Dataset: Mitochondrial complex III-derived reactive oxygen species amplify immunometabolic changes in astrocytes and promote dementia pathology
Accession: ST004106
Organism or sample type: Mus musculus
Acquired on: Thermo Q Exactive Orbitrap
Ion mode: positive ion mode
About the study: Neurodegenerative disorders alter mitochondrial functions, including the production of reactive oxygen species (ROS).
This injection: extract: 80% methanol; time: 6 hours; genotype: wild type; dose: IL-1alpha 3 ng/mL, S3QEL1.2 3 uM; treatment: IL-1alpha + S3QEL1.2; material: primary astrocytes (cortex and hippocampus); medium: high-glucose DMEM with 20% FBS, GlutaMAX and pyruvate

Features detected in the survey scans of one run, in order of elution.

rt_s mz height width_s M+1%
208 123.051 8.0e4 12 -
209 79.029 1.9e5 13 -
210 124.052 8.2e4 8 -
210 97.040 7.6e4 473 -
212 161.092 3.0e4 18 -
213 82.945 4.7e4 71 -
214 79.029 1.8e5 4 -
216 123.051 2.9e4 7 -
217 150.058 4.0e4 21 -
218 79.024 1.5e5 15 -
220 207.081 4.0e4 20 -
220 203.183 3.9e4 73 -
220 121.974 2.8e4 64 -
222 167.093 1.8e5 21 7
225 260.185 2.9e5 46 14
225 117.102 3.3e4 170 -
232 188.091 4.4e4 25 -
232 84.057 3.0e4 11 -
233 126.066 8.1e4 28 -
233 96.922 3.3e4 122 -
236 240.144 1.2e5 49 10
237 223.117 2.3e5 40 11
238 258.170 5.0e4 41 -
240 193.108 3.3e4 23 -
241 302.196 1.1e5 59 -
241 151.071 3.9e4 20 -
242 152.070 3.7e5 8 -
245 84.057 3.3e4 17 -
249 196.077 3.1e4 16 -
250 214.087 4.7e4 19 -
252 153.078 5.2e4 19 -
253 134.060 1.9e5 20 10
253 124.076 4.8e4 27 -
256 84.057 3.2e4 7 -
260 304.211 1.4e5 40 16
262 241.104 3.0e4 16 -
265 484.004 5.3e4 14 -
265 775.064 2.8e4 17 -
266 399.027 2.8e5 24 25
266 148.097 2.7e5 20 8
266 79.029 2.3e5 317 -
266 440.053 6.0e4 24 -
266 753.083 5.2e4 17 54
267 272.185 1.1e5 30 -
267 374.170 8.0e4 76 -
269 100.039 5.6e4 201 -
269 415.000 5.5e4 25 29
269 456.985 5.2e4 28 34
269 84.057 3.3e4 18 -
270 168.065 6.1e4 24 -
270 459.085 4.9e4 20 -
271 416.250 4.6e4 37 -
274 142.086 4.3e4 39 -
278 86.024 4.3e4 132 -
281 84.057 3.0e4 16 -
281 206.117 3.0e4 20 -
283 118.122 5.5e4 17 -
283 130.154 3.5e4 21 -
285 248.169 9.2e4 194 -
289 118.082 3.0e4 28 -
290 107.967 2.6e5 13 -
290 148.993 1.4e5 15 -
290 209.052 1.2e5 9 -
290 104.107 1.1e5 5 -
290 192.944 1.1e5 5 -
290 123.941 5.9e4 15 -
290 112.087 3.2e4 71 -
292 244.154 1.2e5 20 -
293 266.138 4.4e4 16 -
294 184.030 3.6e4 155 -
296 240.102 4.6e4 17 -
296 175.029 3.9e4 16 -
296 164.017 3.4e4 106 -
297 151.061 8.3e4 20 -
297 176.105 2.8e4 112 -
300 204.993 4.1e4 102 -
300 305.085 3.7e4 19 -
301 150.112 1.5e5 12 -
301 283.103 4.2e4 19 -
304 111.092 5.5e4 128 -
308 160.133 9.8e4 22 -
308 182.033 6.8e4 169 -
308 176.037 4.1e4 13 -
310 254.136 2.8e4 12 -
312 513.303 5.3e4 20 27
312 84.057 3.2e4 44 -
313 251.077 2.2e5 19 10
313 273.059 1.2e5 17 12
314 314.085 2.8e4 15 -
316 325.064 3.3e4 13 -
316 189.073 2.9e4 13 -
317 224.029 8.1e4 12 22
321 257.113 3.1e4 15 -
325 190.050 6.4e4 17 -
328 200.103 3.4e5 15 9
328 183.076 2.1e5 15 9
328 85.076 1.0e5 7 -
328 118.082 3.9e4 54 -
329 222.085 1.9e5 16 10
329 244.066 3.1e4 16 -
